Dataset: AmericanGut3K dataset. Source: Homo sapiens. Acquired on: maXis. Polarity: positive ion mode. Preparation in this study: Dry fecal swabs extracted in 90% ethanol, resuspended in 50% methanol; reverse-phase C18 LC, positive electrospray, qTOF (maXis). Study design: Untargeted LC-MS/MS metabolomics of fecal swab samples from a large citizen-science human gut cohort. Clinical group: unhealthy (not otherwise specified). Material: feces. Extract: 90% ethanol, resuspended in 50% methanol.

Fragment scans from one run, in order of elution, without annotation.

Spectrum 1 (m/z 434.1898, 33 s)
M/Z	Relative intensity
112.1096	6
124.0766	8
137.0452	8
139.0466	6
159.0609	7
167.0623	6
190.0125	8
191.0375	7
198.1588	6
225.1756	6
235.0546	5
242.0901	6
257.0103	6
262.1021	6
264.0641	5
267.1078	5
272.1459	5
280.8521	8
295.0853	6
306.1273	5
321.0306	5
323.1524	5
331.9551	7
333.1980	7
336.0651	6
336.1082	5
337.2423	6
351.0509	6
353.1004	12
362.1380	6
400.0094	5
400.0620	6
411.9958	9
426.0023	7
432.2041	8
434.1925	100

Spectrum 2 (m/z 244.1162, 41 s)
M/Z	Relative intensity
84.0797	38
100.0807	46
117.0573	65
143.0655	36
150.0068	33
150.0890	32
156.0330	43
157.0967	26
166.0866	100
166.9766	36
171.0245	39
174.0457	65
177.0432	30
209.0420	43
215.0554	29
217.0801	29
220.0516	70
228.1366	30
234.0538	67

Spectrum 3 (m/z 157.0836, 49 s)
M/Z	Relative intensity
79.0225	10
102.0536	10
112.0749	8
116.0697	8
125.0004	7
128.0955	8
128.9513	8
133.9755	8
138.9352	8
157.0815	100

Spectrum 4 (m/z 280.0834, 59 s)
M/Z	Relative intensity
100.0778	23
119.0017	41
124.9910	11
125.0264	16
126.0393	16
135.0643	14
139.0257	11
145.0159	18
158.0567	13
162.1055	18
179.0464	15
181.0355	28
182.0399	22
183.0663	20
193.9297	16
206.1093	11
207.0492	41
208.0578	18
210.9848	14
217.1189	13
220.0655	11
225.0628	13
228.8876	27
231.0502	10
233.0714	42
233.1199	17
246.1353	12
251.0779	100
251.0986	99
253.0983	9
254.9835	16
261.0782	16
278.1828	16

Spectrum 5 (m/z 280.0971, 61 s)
M/Z	Relative intensity
97.0429	21
113.0272	24
123.0785	12
127.0342	26
135.0639	14
136.0514	21
137.0553	24
138.0672	24
145.0101	21
163.0274	17
165.0501	16
180.9464	21
181.0394	13
182.0416	17
183.0572	42
185.9228	14
187.0598	20
191.0738	15
207.0548	23
210.0575	17
214.9347	26
219.0686	20
225.0657	16
233.0701	38
234.0405	22
244.0799	37
246.7483	24
247.0347	15
251.0854	100
253.1046	28
262.0818	32
266.9524	22
275.0258	29
275.1122	18
276.9364	14
278.1275	14

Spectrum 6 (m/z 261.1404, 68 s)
M/Z	Relative intensity
124.9877	35
139.0435	42
144.0660	34
149.0811	34
187.0491	32
193.0069	44
196.0557	48
200.1090	100
202.0387	29
222.0668	47
227.0350	50
231.0394	47
232.0757	31
235.0134	52
244.1372	26
246.0450	48

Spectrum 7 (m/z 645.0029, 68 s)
M/Z	Relative intensity
159.1190	44
213.0891	36
245.9760	70
436.8188	46
485.0480	34
516.8186	58
524.4266	50
531.0323	44
534.5116	42
557.5905	100
594.4353	64
607.6874	34
620.8018	40

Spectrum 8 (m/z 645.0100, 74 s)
M/Z	Relative intensity
90.9766	77
197.1317	62
233.0686	67
327.0288	59
338.1055	92
350.9756	100
387.8184	41
402.4720	67
426.8558	54
453.8338	82
454.1807	44
466.1726	59
468.9523	62
475.9913	44
528.1648	74
537.9627	85
542.8238	41
554.9133	95
569.2036	51
587.0356	54

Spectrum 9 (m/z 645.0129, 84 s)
M/Z	Relative intensity
228.0020	53
311.8468	87
327.1857	74
382.9242	66
391.9627	55
396.9166	100
555.3380	74
559.9200	47
569.3450	58
593.9385	45
614.8558	42

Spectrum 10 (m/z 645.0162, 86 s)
M/Z	Relative intensity
185.0166	66
202.9567	50
330.8571	47
349.8897	97
444.0342	45
450.8602	53
452.9704	95
462.0988	100
515.6832	53
539.9251	61
583.1622	42
621.8931	42
637.2657	84

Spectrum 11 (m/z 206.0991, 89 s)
M/Z	Relative intensity
115.0525	3
118.0636	14
130.0629	4
132.0880	6
142.0679	5
144.0822	12
146.0590	47
147.0613	3
153.0881	4
160.0964	4
169.1199	5
170.0656	5
182.8943	4
188.0693	100
189.0472	4
189.0729	3
195.0040	4

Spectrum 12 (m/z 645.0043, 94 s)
M/Z	Relative intensity
272.9362	16
276.8180	22
314.7998	15
349.0051	20
357.0182	25
421.0250	22
425.2211	26
493.8423	22
507.1179	18
515.5059	24
543.1146	30
546.7725	15
554.4081	24
582.9543	15
586.8627	24
587.0020	18
608.8751	13
618.7251	24
622.8441	14
622.9871	29
645.0042	100

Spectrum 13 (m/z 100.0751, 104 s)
M/Z	Relative intensity
79.0138	4
88.0237	12
100.0742	100

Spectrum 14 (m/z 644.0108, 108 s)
M/Z	Relative intensity
153.0219	8
211.0968	6
247.0555	9
274.0468	7
308.9920	13
311.1590	9
314.1439	10
371.9783	9
381.1478	8
390.0646	9
459.2209	9
485.0325	8
498.2060	7
508.9535	9
521.0541	7
528.9991	6
556.5048	7
563.9002	7
570.0787	9
604.8381	6
613.1350	11
631.1339	6
641.2024	10
642.2326	11
644.0096	100

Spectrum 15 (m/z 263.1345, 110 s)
M/Z	Relative intensity
139.1489	3
144.9927	4
148.1222	3
155.0725	5
165.1554	3
211.0209	6
222.9944	3
236.1347	6
239.8772	2
240.8965	3
256.0872	4
261.0409	5
261.1306	100
263.1360	34

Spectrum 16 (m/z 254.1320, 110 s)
M/Z	Relative intensity
80.9471	3
89.0591	31
103.0372	12
107.0687	4
109.0663	4
121.0845	3
133.0846	35
134.0896	3
147.0442	2
147.0584	2
151.0962	4
165.0500	3
175.0949	2
177.1125	11
198.9638	3
207.1226	12
221.1440	6
225.9888	3
230.9478	2
234.1032	2
235.1177	2
239.0366	2
239.1039	2
239.1493	100
248.9192	2

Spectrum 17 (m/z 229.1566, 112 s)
M/Z	Relative intensity
86.0943	14
114.0588	10
116.0712	100
174.9771	7
181.9525	10
187.0219	4
208.1430	8
211.0662	4
229.1566	43

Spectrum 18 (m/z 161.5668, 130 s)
M/Z	Relative intensity
75.0456	15
79.0516	18
84.9554	14
108.0994	19
113.0339	21
115.0047	22
115.0515	22
126.0457	100
127.8998	30
137.0133	30
137.1037	22
138.0405	22
139.0533	73
139.8346	20
139.8578	12
145.0182	17
146.0226	14
148.0571	76
155.0176	12

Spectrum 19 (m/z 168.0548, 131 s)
M/Z	Relative intensity
84.9590	29
85.0631	4
89.0577	3
91.0472	6
100.9920	7
118.0349	4
123.0443	4
125.9857	6
126.0467	12
126.0678	6
132.9589	4
133.0144	5
139.0508	13
168.0566	100

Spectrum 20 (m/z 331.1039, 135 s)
M/Z	Relative intensity
95.0538	7
104.0425	10
106.0512	13
116.0677	8
123.0770	44
124.0844	13
131.0675	9
137.0607	10
149.0868	7
163.0944	10
176.0891	9
176.1085	7
185.0897	7
187.1466	7
192.1319	9
192.1853	10
194.0617	7
195.0806	7
217.0818	7
219.1268	7
221.9590	10
224.1035	10
229.0867	9
233.0625	10
240.9978	7
242.1334	7
250.1334	8
271.2346	8
281.1005	9
282.1115	7
301.0308	10
305.1078	9
310.0558	8
329.1087	100
329.1791	7
331.1028	14

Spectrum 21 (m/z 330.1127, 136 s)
M/Z	Relative intensity
81.0428	27
81.0718	31
83.0486	27
110.0678	24
122.0699	77
123.0769	100
124.0968	34
128.0715	19
137.0832	30
138.0760	22
139.1001	31
165.0784	25
170.0704	45
171.0792	20
186.1235	26
190.1239	25
191.0928	23
193.1348	25
205.1076	27
206.1277	32
207.1350	20
217.0938	32
221.1362	20
222.1267	28
231.1232	25
235.0192	22
241.0255	26
253.0753	20
253.1119	66
262.1271	27
281.0670	21
281.1113	50
287.0808	30
311.1272	20
328.1590	34
330.1132	75

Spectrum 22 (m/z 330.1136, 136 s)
M/Z	Relative intensity
115.0225	14
116.0626	19
122.0693	40
123.0777	100
126.0389	16
139.1011	18
141.0692	23
144.0474	18
167.0980	19
170.0775	15
178.1198	14
187.2148	18
191.0961	27
192.0686	14
207.0509	16
209.0980	17
219.1271	27
222.1432	17
223.1566	15
231.0993	25
238.0876	16
251.0878	24
253.1119	64
254.1185	23
263.1040	22
263.1499	41
264.1193	16
265.1532	16
275.0752	14
279.1554	20
289.0600	18
291.1193	15
303.0779	19
320.1160	16
326.0966	14
330.1100	32

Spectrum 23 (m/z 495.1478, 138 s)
M/Z	Relative intensity
116.0711	5
123.1153	6
133.1026	8
135.0746	8
136.0742	6
142.9338	13
170.0386	7
181.0452	6
191.1100	6
193.0288	6
193.0974	6
213.1282	8
252.1260	6
261.1694	9
263.1163	6
272.0608	7
313.2166	6
327.9815	11
328.9111	6
371.1027	6
374.8116	6
375.1872	9
386.2246	7
397.2178	9
403.0802	8
406.6988	8
421.2602	6
438.2881	8
439.0004	7
440.9210	7
459.1704	6
471.0860	6
472.0891	6
473.6956	9
477.2021	6
495.1485	100

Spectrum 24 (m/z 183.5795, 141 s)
M/Z	Relative intensity
100.9900	7
104.0743	5
118.9436	10
118.9964	10
122.0426	10
126.0443	8
139.0041	9
139.0497	24
145.0124	6
148.0593	22
156.1668	8
159.9666	28
161.0653	100
163.0280	15
163.0594	6
174.0766	9
177.9768	7
181.0364	16
182.0505	10

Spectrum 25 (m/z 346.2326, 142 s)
M/Z	Relative intensity
87.0432	2
89.0592	45
90.0622	2
133.0852	37
134.0857	2
177.1115	21
195.1232	2
221.1367	5
222.1415	1
239.1486	4
283.1787	4
309.1895	1
327.2007	100
328.2049	21
329.2061	5
330.2083	1
344.2239	5

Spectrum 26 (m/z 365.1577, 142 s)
M/Z	Relative intensity
305.1561	16
306.1591	2
363.1623	100

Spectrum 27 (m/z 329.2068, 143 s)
M/Z	Relative intensity
87.0442	3
88.0481	2
89.0593	100
90.0633	5
91.0614	3
107.0670	2
107.0854	3
117.0570	3
132.0773	2
133.0848	67
134.0895	4
136.0393	3
147.9470	2
151.0787	3
164.8975	2
177.1112	40
178.1170	3
195.1453	3
202.0917	2
207.0655	2
209.9527	2
215.1352	2
221.1324	4
222.0935	1
222.1364	2
228.8681	2
231.1030	3
239.1508	8
265.1606	2
283.1725	10
284.1783	3
293.1279	2
295.1129	2
310.1168	2
327.1524	2
327.2020	65

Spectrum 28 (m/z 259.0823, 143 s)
M/Z	Relative intensity
84.0780	5
122.1000	6
124.0791	7
129.0381	10
170.0680	5
186.0624	6
188.0833	28
206.0863	8
207.1010	5
214.0569	20
215.0677	5
216.0782	5
217.0865	7
232.0676	36
240.1704	7
259.0798	100

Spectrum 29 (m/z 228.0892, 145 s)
M/Z	Relative intensity
74.9094	34
98.0597	35
106.0538	28
123.0216	26
134.0586	33
136.9903	34
137.9604	22
138.0013	30
139.0366	36
139.0587	34
140.1790	31
163.1486	20
166.0681	28
167.0548	22
181.0856	34
183.0428	29
184.0781	33
189.0795	36
192.0440	44
199.0869	29
204.0085	25
204.9723	42
206.0596	35
209.0794	24
210.8079	24
211.1236	29
221.0892	100

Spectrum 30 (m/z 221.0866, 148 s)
M/Z	Relative intensity
87.0420	5
168.0593	6
180.9425	5
189.0708	4
197.9303	4
200.0657	4
201.0380	5
202.0788	8
203.0603	4
203.0999	5
203.1781	5
210.0272	7
214.0788	7
216.0611	4
221.0855	100

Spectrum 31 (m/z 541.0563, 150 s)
M/Z	Relative intensity
92.0499	2
108.0456	6
155.9754	1
156.0113	55
157.0118	6
158.0121	5
158.1102	1
174.0220	1
177.9733	5
188.1088	1
210.0555	1
214.1237	1
255.0221	1
262.0838	1
270.9824	2
271.0307	100
271.1078	2
272.0006	2
272.0339	11
273.0273	10
285.0069	1
293.0369	2
301.0726	2
323.1156	1
338.9893	1
346.0063	1
408.0152	1
412.2791	2
415.1003	1
441.1958	1
449.1012	2
459.2758	1
463.1201	1
469.1061	1
474.4301	1
514.1454	1

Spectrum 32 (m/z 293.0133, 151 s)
M/Z	Relative intensity
128.0684	8
139.0868	5
175.0697	6
196.0607	11
201.9905	6
206.1180	7
211.0714	5
225.9360	9
246.0940	9
264.1451	5
271.1536	14
272.1340	11
274.1170	5
293.0161	100

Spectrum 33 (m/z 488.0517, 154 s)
M/Z	Relative intensity
160.0148	6
163.0374	6
175.0379	5
201.0062	4
205.0488	4
207.0276	79
208.0310	24
215.0361	7
217.0536	7
220.0271	5
228.0050	21
228.9832	4
229.0138	8
244.9748	13
245.0438	22
246.9873	6
262.9870	32
263.0520	34
264.0613	7
265.0132	6
280.9950	50
282.0220	5
283.0102	14
292.0669	5
299.0047	46
311.0007	4
312.0154	5
337.0285	9
339.0883	4
385.0525	7
447.0715	7
457.5142	5
469.0851	7
469.9981	4
470.0823	4
488.0510	100

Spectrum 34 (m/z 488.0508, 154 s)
M/Z	Relative intensity
163.0374	8
200.1325	6
206.0221	15
207.0278	50
208.0355	4
209.0323	8
218.0515	4
228.0028	19
228.9828	10
233.0408	7
237.0084	17
244.9776	5
245.0450	33
246.0443	6
246.9858	8
255.0175	4
262.9868	47
263.0534	18
263.9952	6
265.0038	6
280.9977	48
283.0125	15
285.0117	7
299.0077	50
301.0185	5
309.0965	4
319.0148	5
347.1581	4
385.0403	16
447.0665	8
450.9904	4
451.0701	7
469.0087	7
469.0750	10
470.0094	6
488.0504	100

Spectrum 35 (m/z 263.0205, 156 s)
M/Z	Relative intensity
89.0564	8
117.0672	6
123.1170	13
135.0801	6
142.9805	8
157.0125	8
205.0502	6
206.9904	9
207.0311	4
217.0480	10
218.9955	7
219.0235	14
220.8784	6
229.1515	4
232.9796	9
233.0411	7
234.9624	7
235.0082	10
237.0097	8
241.9881	10
243.0057	61
244.9770	7
245.0497	5
248.9562	10
255.0156	5
261.0175	10
263.0187	100

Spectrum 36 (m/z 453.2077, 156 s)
M/Z	Relative intensity
93.0662	2
147.0742	2
152.1140	3
161.0842	2
167.0719	2
171.0479	2
188.0873	3
201.1280	2
207.0294	2
241.1456	3
245.0448	2
247.1742	2
251.1036	2
259.0946	2
263.1333	2
265.1043	2
269.1278	2
281.0024	2
283.1190	2
293.0399	2
296.0170	2
301.1198	2
313.1982	2
319.1070	3
329.0553	2
337.1697	2
350.0630	2
377.2048	2
390.9306	2
417.2786	3
438.1859	3
446.7224	2
450.1980	2
450.8268	2
451.2097	12
453.2113	100

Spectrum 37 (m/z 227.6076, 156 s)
M/Z	Relative intensity
85.0642	17
102.9996	17
125.0343	16
126.0428	12
139.0501	16
140.0483	13
148.0597	14
161.0651	55
163.0313	38
164.0680	13
165.0779	17
167.0177	10
181.0077	9
181.0352	11
181.9469	11
183.0756	100
184.0829	13
186.9570	21
187.0593	13
189.0410	11
189.0879	13
195.0889	11
205.0608	8
205.0913	58
207.0582	34
221.0839	39

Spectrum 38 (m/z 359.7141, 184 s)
M/Z	Relative intensity
87.0425	22
89.0592	100
90.0603	5
99.0426	4
102.0676	8
111.0416	6
131.0714	7
133.0847	76
134.0891	11
144.0767	31
155.0936	5
163.0229	7
166.0906	42
175.0933	5
177.1105	17
178.1110	6
188.1045	35
210.1208	14
219.1198	7
221.1360	10
222.1345	5
232.1316	11
241.1369	5
254.1382	11
265.1643	6
283.1761	6
329.7033	4
337.1730	10
340.2170	11
340.7071	7
351.2013	21
351.7055	13

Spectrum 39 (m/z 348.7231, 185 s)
M/Z	Relative intensity
80.0544	18
87.0453	4
89.0587	98
90.0612	3
102.0675	10
103.0390	3
107.0711	3
124.0807	14
131.0700	5
133.0849	100
134.0893	6
142.0920	4
144.0744	10
146.0935	15
155.0979	20
156.1095	3
168.1073	4
175.0961	4
177.1123	33
178.1124	10
183.1084	2
195.1162	3
199.1269	22
210.1191	3
217.0863	4
219.1180	4
221.1401	23
243.1544	6
265.1382	2
265.1638	7
283.1752	5
309.1912	4
327.1967	5
340.2056	8
340.7165	13
347.1632	4

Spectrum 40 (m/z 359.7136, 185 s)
M/Z	Relative intensity
80.0556	6
89.0590	100
90.0611	8
102.0667	5
124.0785	6
133.0853	67
134.0877	17
144.0773	36
155.0973	6
166.0887	45
173.0790	5
175.0931	7
177.1120	36
178.1108	5
188.1035	30
195.1218	6
199.1232	5
207.0481	6
210.1154	20
221.1367	19
232.1289	10
243.1533	7
251.0785	10
254.1346	6
277.0934	6
283.1698	5
337.1690	7
340.2089	10
340.7110	8
351.2034	42
351.7023	7
352.2048	5
358.1610	4
